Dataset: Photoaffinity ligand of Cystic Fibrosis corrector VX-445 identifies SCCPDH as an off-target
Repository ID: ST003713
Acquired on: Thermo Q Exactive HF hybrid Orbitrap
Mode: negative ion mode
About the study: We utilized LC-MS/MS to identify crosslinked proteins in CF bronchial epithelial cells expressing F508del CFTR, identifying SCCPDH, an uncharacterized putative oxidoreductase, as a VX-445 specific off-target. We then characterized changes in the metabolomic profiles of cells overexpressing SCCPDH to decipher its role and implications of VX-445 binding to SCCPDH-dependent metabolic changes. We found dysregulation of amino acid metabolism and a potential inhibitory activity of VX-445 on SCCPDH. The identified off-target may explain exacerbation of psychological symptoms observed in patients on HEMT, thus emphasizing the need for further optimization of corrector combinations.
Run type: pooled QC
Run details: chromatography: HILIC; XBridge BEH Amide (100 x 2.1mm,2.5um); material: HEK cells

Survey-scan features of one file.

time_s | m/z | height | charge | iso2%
76 | 343.2126 | 4.8e4 | - | -
76 | 152.0347 | 4.2e4 | - | -
76 | 150.9882 | 4.0e4 | - | -
76 | 271.0133 | 3.6e4 | - | -
76 | 269.1762 | 3.5e4 | - | -
76 | 445.0313 | 3.3e4 | - | -
76 | 255.8223 | 3.2e4 | - | -
76 | 535.2402 | 3.1e4 | - | -
76 | 449.0435 | 1.6e5 | 1 | -
76 | 389.1821 | 9.6e4 | - | -
76 | 611.2931 | 7.7e4 | - | -
76 | 241.1446 | 7.3e4 | - | -
76 | 451.2189 | 5.2e4 | - | -
76 | 283.1916 | 5.1e4 | - | -
76 | 449.2033 | 5.0e4 | - | -
76 | 433.0303 | 4.9e4 | - | -
76 | 465.1979 | 4.6e4 | - | -
76 | 513.0781 | 4.5e4 | - | -
76 | 270.1714 | 3.2e4 | - | -
76 | 485.0060 | 3.2e4 | - | -
76 | 463.2192 | 1.9e5 | - | -
76 | 497.0276 | 1.2e5 | 1 | 28
76 | 327.1803 | 1.1e5 | 1 | -
76 | 447.2241 | 1.1e5 | 1 | -
76 | 285.2074 | 1.0e5 | - | -
76 | 521.2608 | 8.7e4 | - | -
76 | 213.1495 | 8.2e4 | - | -
76 | 253.1447 | 8.0e4 | - | -
76 | 454.0520 | 5.0e4 | - | -
76 | 427.0331 | 4.8e4 | - | -
76 | 257.1760 | 4.4e4 | - | -
76 | 199.1337 | 4.3e4 | - | -
76 | 302.0059 | 4.1e4 | - | -
76 | 525.2557 | 4.0e4 | - | -
76 | 585.0084 | 3.6e4 | - | -
76 | 385.0111 | 3.5e4 | - | -
76 | 355.0013 | 3.3e4 | - | -
76 | 579.3027 | 3.2e4 | - | -
76 | 583.2611 | 3.1e4 | - | -
77 | 437.0615 | 2.0e5 | 1 | 21
77 | 432.0330 | 6.4e4 | - | -
77 | 397.2265 | 5.7e4 | - | -
77 | 168.0297 | 5.3e4 | - | -
77 | 509.2604 | 5.2e4 | - | -
77 | 239.0924 | 5.1e4 | - | -
77 | 475.2187 | 4.5e4 | - | -
77 | 403.1618 | 4.2e4 | - | -
77 | 183.0114 | 4.1e4 | - | -
77 | 505.2660 | 3.9e4 | - | -
77 | 417.1771 | 3.8e4 | - | -
77 | 1026.2572 | 3.6e4 | - | -
77 | 359.0131 | 3.4e4 | - | -
77 | 199.8048 | 3.3e4 | - | -
77 | 243.1602 | 1.4e5 | - | -
77 | 435.2238 | 6.8e4 | - | -
77 | 423.1880 | 5.8e4 | - | -
77 | 491.2138 | 5.5e4 | - | -
77 | 469.0300 | 4.0e4 | - | -
77 | 243.1966 | 4.0e4 | - | -
77 | 168.9989 | 4.0e4 | - | -
77 | 180.9887 | 3.8e4 | - | -
77 | 271.1918 | 3.8e4 | - | -
77 | 685.3301 | 3.5e4 | - | -
77 | 566.9967 | 3.4e4 | - | -
77 | 315.2542 | 3.2e4 | - | -
77 | 327.2181 | 3.2e4 | - | -
77 | 347.0119 | 7.1e4 | - | -
77 | 525.0405 | 4.5e4 | - | -
77 | 244.9855 | 4.3e4 | - | -
77 | 193.0866 | 3.7e4 | - | -
77 | 315.1817 | 3.6e4 | - | -
77 | 229.1808 | 3.2e4 | - | -
78 | 197.8076 | 6.5e4 | - | -
78 | 185.1179 | 5.0e4 | - | -
78 | 194.9881 | 4.9e4 | - | -
78 | 167.1073 | 3.8e4 | - | -
78 | 493.2658 | 3.5e4 | - | -
78 | 299.1866 | 3.2e4 | - | -
78 | 1027.2545 | 3.1e4 | - | -
78 | 183.0042 | 1.9e5 | - | -
78 | 403.1975 | 7.8e4 | - | -
78 | 215.1651 | 6.9e4 | - | -
78 | 243.1238 | 6.3e4 | - | -
78 | 90.0096 | 6.2e4 | - | -
78 | 431.2287 | 5.3e4 | - | -
78 | 433.2082 | 4.7e4 | - | -
78 | 451.0029 | 4.2e4 | - | -
78 | 323.1699 | 3.7e4 | - | -
78 | 431.1931 | 3.6e4 | - | -
78 | 225.0317 | 3.2e4 | - | -
78 | 271.0014 | 3.1e4 | - | -
78 | 437.2033 | 3.1e4 | - | -
78 | 301.0056 | 1.8e5 | - | -
78 | 358.9939 | 1.5e5 | 1 | 27
78 | 211.0462 | 1.5e5 | - | -
78 | 219.0305 | 1.3e5 | - | -
78 | 151.0394 | 8.2e4 | - | -
78 | 375.1663 | 7.2e4 | - | -
78 | 477.2345 | 6.6e4 | - | -
78 | 195.8106 | 4.9e4 | - | -
78 | 309.1534 | 4.8e4 | - | -
78 | 169.8335 | 3.9e4 | - | -
78 | 167.8362 | 3.7e4 | - | -
78 | 375.2028 | 3.4e4 | - | -
79 | 423.0095 | 1.7e5 | 1 | -
79 | 215.0923 | 1.2e5 | - | -
79 | 211.0974 | 8.9e4 | - | -
79 | 243.0358 | 8.9e4 | - | -
79 | 335.1351 | 5.5e4 | - | -
79 | 378.0041 | 5.4e4 | - | -
79 | 377.1457 | 5.3e4 | - | -
79 | 201.1494 | 5.2e4 | - | -
79 | 405.1770 | 5.0e4 | - | -
79 | 111.0444 | 4.1e4 | - | -
79 | 421.1721 | 3.7e4 | - | -
79 | 373.1507 | 3.1e4 | - | -
79 | 229.1445 | 9.2e4 | - | -
79 | 361.1508 | 8.0e4 | - | -
79 | 93.0094 | 7.7e4 | - | -
79 | 379.0019 | 6.2e4 | - | -
79 | 288.0440 | 6.0e4 | - | -
79 | 270.2078 | 5.7e4 | - | -
79 | 336.9933 | 4.8e4 | - | -
79 | 144.0448 | 4.4e4 | - | -
79 | 447.1873 | 3.9e4 | - | -
79 | 188.9860 | 3.2e4 | - | -
79 | 431.0322 | 1.5e5 | - | -
79 | 215.1287 | 1.1e5 | - | -
79 | 187.0067 | 1.1e5 | - | -
79 | 242.0378 | 9.9e4 | - | -
79 | 347.1350 | 6.6e4 | - | -
79 | 289.0414 | 3.9e4 | - | -
79 | 359.1716 | 3.5e4 | - | -
79 | 403.0211 | 3.5e4 | - | -
79 | 321.1193 | 3.4e4 | - | -
80 | 377.0042 | 2.0e5 | - | -
80 | 363.0428 | 1.9e5 | 1 | -
80 | 317.0371 | 1.5e5 | 1 | 16
80 | 99.0451 | 1.0e5 | - | -
80 | 135.0445 | 7.3e4 | - | -
80 | 283.1107 | 6.6e4 | - | -
80 | 97.0658 | 6.0e4 | - | -
80 | 315.1455 | 5.7e4 | - | -
80 | 347.0291 | 5.2e4 | - | -
80 | 333.1194 | 5.1e4 | - | -
80 | 287.2231 | 5.0e4 | - | -
80 | 116.9950 | 4.5e4 | - | -
80 | 183.1022 | 4.3e4 | - | -
80 | 349.1507 | 3.6e4 | - | -
80 | 245.1394 | 3.1e4 | - | -
80 | 346.0319 | 7.5e4 | - | -
80 | 510.9881 | 6.4e4 | - | -
80 | 152.0015 | 4.6e4 | - | -
80 | 579.0295 | 4.4e4 | - | -
80 | 169.0865 | 4.3e4 | - | -
80 | 333.0181 | 4.2e4 | - | -
80 | 425.0069 | 4.0e4 | - | -
80 | 353.0142 | 1.5e5 | 1 | 46
80 | 199.0973 | 1.3e5 | - | -
80 | 380.0331 | 9.3e4 | 1 | -
80 | 434.9912 | 8.7e4 | - | -
80 | 187.1336 | 8.3e4 | - | -
80 | 507.0082 | 6.2e4 | - | -
80 | 379.1606 | 4.2e4 | - | -
80 | 415.0215 | 3.8e4 | - | -
80 | 405.0000 | 3.7e4 | - | -
80 | 393.1773 | 3.5e4 | - | -
80 | 225.1131 | 3.4e4 | - | -
80 | 436.9880 | 3.3e4 | - | -
81 | 87.0087 | 6.7e4 | - | -
81 | 491.1630 | 6.1e4 | 1 | -
81 | 257.1033 | 4.7e4 | - | -
81 | 162.9818 | 4.0e4 | - | -
81 | 153.0915 | 3.7e4 | - | -
81 | 257.0054 | 3.2e4 | - | -
81 | 345.0002 | 3.2e4 | - | -
81 | 445.0125 | 3.1e4 | - | -
81 | 345.1557 | 1.6e5 | - | -
81 | 419.1928 | 1.5e5 | 1 | -
81 | 241.1082 | 1.4e5 | - | -
81 | 407.1928 | 8.7e4 | 1 | -
81 | 493.2297 | 8.7e4 | - | -
81 | 155.0708 | 7.8e4 | - | -
81 | 157.0864 | 5.6e4 | - | -
81 | 271.1191 | 5.4e4 | - | -
81 | 347.1715 | 4.5e4 | - | -
81 | 155.1072 | 4.4e4 | - | -
81 | 319.1400 | 4.4e4 | - | -
81 | 456.0315 | 3.7e4 | - | -
81 | 418.9970 | 3.7e4 | - | -
81 | 201.1130 | 2.1e5 | 1 | -
81 | 375.0248 | 1.6e5 | 1 | -
81 | 289.1296 | 1.2e5 | - | -
81 | 317.1244 | 1.2e5 | 1 | -
81 | 317.1607 | 9.2e4 | - | -
81 | 391.1979 | 8.2e4 | - | -
81 | 213.0151 | 7.6e4 | - | -
81 | 227.0924 | 7.0e4 | - | -
81 | 429.0129 | 6.2e4 | - | -
81 | 113.0601 | 5.8e4 | - | -
